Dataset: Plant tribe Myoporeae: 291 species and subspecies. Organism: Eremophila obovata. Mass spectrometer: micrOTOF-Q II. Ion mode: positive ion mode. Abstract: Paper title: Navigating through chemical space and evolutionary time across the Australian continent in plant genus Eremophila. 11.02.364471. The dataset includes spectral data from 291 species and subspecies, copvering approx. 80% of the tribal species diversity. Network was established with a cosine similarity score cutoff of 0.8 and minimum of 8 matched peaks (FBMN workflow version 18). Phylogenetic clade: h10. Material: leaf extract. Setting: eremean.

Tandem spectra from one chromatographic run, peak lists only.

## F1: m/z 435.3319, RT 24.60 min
mz,intensity
93.0713,6
107.0843,9
121.8850,6
133.1033,6
135.1182,10
161.0965,22
162.1042,7
179.1074,100
180.1063,12

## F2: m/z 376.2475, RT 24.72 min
mz,intensity
209.1334,35
292.2022,47
293.1800,59
293.3351,30
294.1911,45
302.1953,100
308.0993,39

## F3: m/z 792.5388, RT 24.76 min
mz,intensity
95.0810,6
123.1198,7
161.1584,6
261.2228,18
262.2263,6
333.2381,17
335.2554,100
336.2670,38
337.2665,10
338.2725,10
522.5328,6
558.4092,6
595.4658,20
595.5876,8
596.4648,11
613.4881,29
614.4746,28
615.4903,6

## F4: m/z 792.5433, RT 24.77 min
mz,intensity
123.1165,7
163.1776,5
259.2058,14
261.2198,21
277.2137,6
333.2402,7
334.2533,6
335.2563,100
336.2605,21
337.2651,14
338.2623,5
338.3093,5
595.4767,10
596.4746,12
613.4803,46
614.4817,19
614.5626,7
615.4899,8

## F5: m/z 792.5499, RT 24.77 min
mz,intensity
93.0678,7
109.1064,7
133.0976,9
163.1557,9
259.2040,12
261.2180,22
262.2290,6
333.2346,11
335.2582,100
336.2591,26
337.2661,23
338.2744,7
595.4594,20
595.5211,13
596.4423,9
596.4908,9
613.4865,55
614.4825,32

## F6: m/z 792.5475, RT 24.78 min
mz,intensity
123.1162,4
137.1289,4
147.1240,4
259.2054,5
261.2158,16
263.2410,4
333.2485,5
333.3111,4
335.2607,100
336.2599,18
336.3315,4
337.2668,7
529.4098,3
530.6953,3
595.4496,7
596.4749,5
613.4770,26
614.4896,20

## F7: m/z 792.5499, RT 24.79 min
mz,intensity
81.0752,4
109.0988,10
180.0922,4
243.2055,3
259.2053,8
261.2191,12
262.2242,5
263.2406,5
281.2396,5
333.2403,11
335.2575,100
336.2564,28
337.2789,10
342.2796,4
595.4730,17
596.4392,7
613.4809,30
614.4802,19

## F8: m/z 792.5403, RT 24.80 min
mz,intensity
159.1282,5
241.2011,5
243.2103,5
259.2006,10
261.2249,10
262.2185,6
263.2415,7
277.2037,5
333.2407,10
335.2564,100
336.2609,35
337.2731,14
595.4746,15
596.4880,7
613.4799,43
614.4793,12
614.5602,8
615.5724,5

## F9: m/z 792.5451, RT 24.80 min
mz,intensity
95.0827,5
163.1430,5
243.1950,4
259.2090,11
261.2191,9
262.2224,6
333.2454,9
335.2588,100
336.2627,34
337.2680,19
338.2776,4
420.9317,4
531.4049,7
595.4620,19
596.5940,4
613.4836,44
614.4788,19
615.4855,6

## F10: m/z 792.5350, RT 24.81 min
mz,intensity
93.0710,5
121.1003,6
133.1047,5
259.1975,8
261.2206,12
261.2749,5
262.2285,8
333.2438,6
333.2790,10
335.2580,100
336.2591,31
337.2696,10
595.4743,10
596.4810,8
613.4832,32
614.4785,18
614.5686,6
615.5159,4

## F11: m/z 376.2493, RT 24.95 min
mz,intensity
81.9119,83
209.1213,71
218.1318,46
275.1750,37
292.2025,31
292.2553,33
293.1845,35
302.1924,100
303.2041,33

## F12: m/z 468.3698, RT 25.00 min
mz,intensity
206.1551,100
207.1571,19

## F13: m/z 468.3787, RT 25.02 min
mz,intensity
187.1016,4
206.1556,100
207.1609,21
352.0451,4
450.4288,6

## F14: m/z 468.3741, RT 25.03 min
mz,intensity
151.0933,5
206.1530,100
206.2591,3
207.1516,10
208.1515,2

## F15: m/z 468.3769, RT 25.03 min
mz,intensity
206.1538,100
207.1569,13
208.1664,4
468.3832,26

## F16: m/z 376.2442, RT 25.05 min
mz,intensity
219.1026,23
292.1998,25
293.1968,49
294.1696,28
302.1813,100
358.2498,24

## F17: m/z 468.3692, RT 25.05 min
mz,intensity
95.0796,4
159.1227,5
206.1554,100
207.1562,7

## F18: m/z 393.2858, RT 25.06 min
mz,intensity
376.2584,100
377.2623,22
378.2795,4

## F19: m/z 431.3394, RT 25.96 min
mz,intensity
71.0854,15
81.0693,7
83.0846,12
95.0850,11
97.0996,11
151.0778,18
165.0814,10
167.0699,100
168.0719,11
177.0930,8
179.0669,23
193.0846,20
207.1047,17
217.1256,9
221.1228,11
221.1633,7
249.1409,11
291.2146,8

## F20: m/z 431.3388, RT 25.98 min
mz,intensity
71.0841,13
81.0717,17
85.0994,9
95.0904,10
147.1412,8
151.0754,14
161.0957,7
165.0843,14
167.0712,100
168.0740,10
177.0944,9
179.0755,12
193.0857,15
203.1158,8
207.1021,18
221.1192,23
221.1529,14
235.1285,11

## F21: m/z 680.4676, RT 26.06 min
mz,intensity
551.3382,14
607.3984,53
608.3924,25
663.4600,100
664.4662,64
665.4540,18
665.5204,9

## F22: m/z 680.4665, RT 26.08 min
mz,intensity
551.3316,21
552.3331,9
607.3906,41
608.3871,19
608.4888,9
608.5935,5
609.3810,9
609.5596,4
662.6890,4
663.4575,100
664.4579,59
665.4649,16
665.6518,5

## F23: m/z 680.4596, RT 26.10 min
mz,intensity
398.2320,3
551.3366,10
552.3365,5
607.3897,35
608.3857,13
609.3766,3
663.4511,100
664.4580,43
665.4713,10

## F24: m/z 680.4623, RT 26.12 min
mz,intensity
551.3225,12
551.4266,8
552.4122,4
607.3973,41
608.4000,21
608.5043,6
609.4069,8
662.9607,4
663.4510,100
664.4552,67
664.6008,8
665.4604,10

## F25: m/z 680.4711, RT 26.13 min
mz,intensity
551.3326,12
552.4099,3
607.3874,41
608.3929,12
610.4155,3
663.4526,100
664.4549,47
665.4443,14
665.5452,4

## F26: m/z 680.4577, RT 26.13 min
mz,intensity
551.3300,7
552.4037,3
607.3919,43
608.3917,16
608.4432,13
609.3891,4
663.4525,100
664.4576,38
665.4498,9
665.5464,6

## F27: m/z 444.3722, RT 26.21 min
mz,intensity
142.8983,4
206.1544,100
207.1557,16

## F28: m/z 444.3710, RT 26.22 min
mz,intensity
139.1156,5
206.1547,100
207.1599,18

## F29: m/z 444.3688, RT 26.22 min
mz,intensity
206.1540,100
207.1569,17

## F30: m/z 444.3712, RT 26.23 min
mz,intensity
163.1046,4
202.9865,3
206.1543,100
207.1618,16

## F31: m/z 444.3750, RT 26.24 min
mz,intensity
162.1180,2
206.1545,100
207.1610,13

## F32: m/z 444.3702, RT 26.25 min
mz,intensity
206.1535,100
207.1590,18
442.2516,2

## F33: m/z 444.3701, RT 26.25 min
mz,intensity
206.1537,100
207.1584,16
239.1732,2

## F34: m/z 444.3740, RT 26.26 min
mz,intensity
206.1540,100
207.1552,20

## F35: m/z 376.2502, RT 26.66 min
mz,intensity
209.1278,27
210.1254,37
292.2015,58
293.1941,44
302.1882,100
333.7755,29

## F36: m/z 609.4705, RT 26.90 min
mz,intensity
111.0455,6
165.0914,100
166.1001,12
181.1233,21
217.1192,8
231.1440,5
331.2790,5
411.3840,6
413.2550,6
427.3532,14
429.3633,6

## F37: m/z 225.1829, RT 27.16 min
mz,intensity
81.0462,7
95.0597,49
96.0654,19
109.0762,9
120.0689,5
121.0690,6
124.1007,6
151.1341,7
207.1855,100
208.1912,22
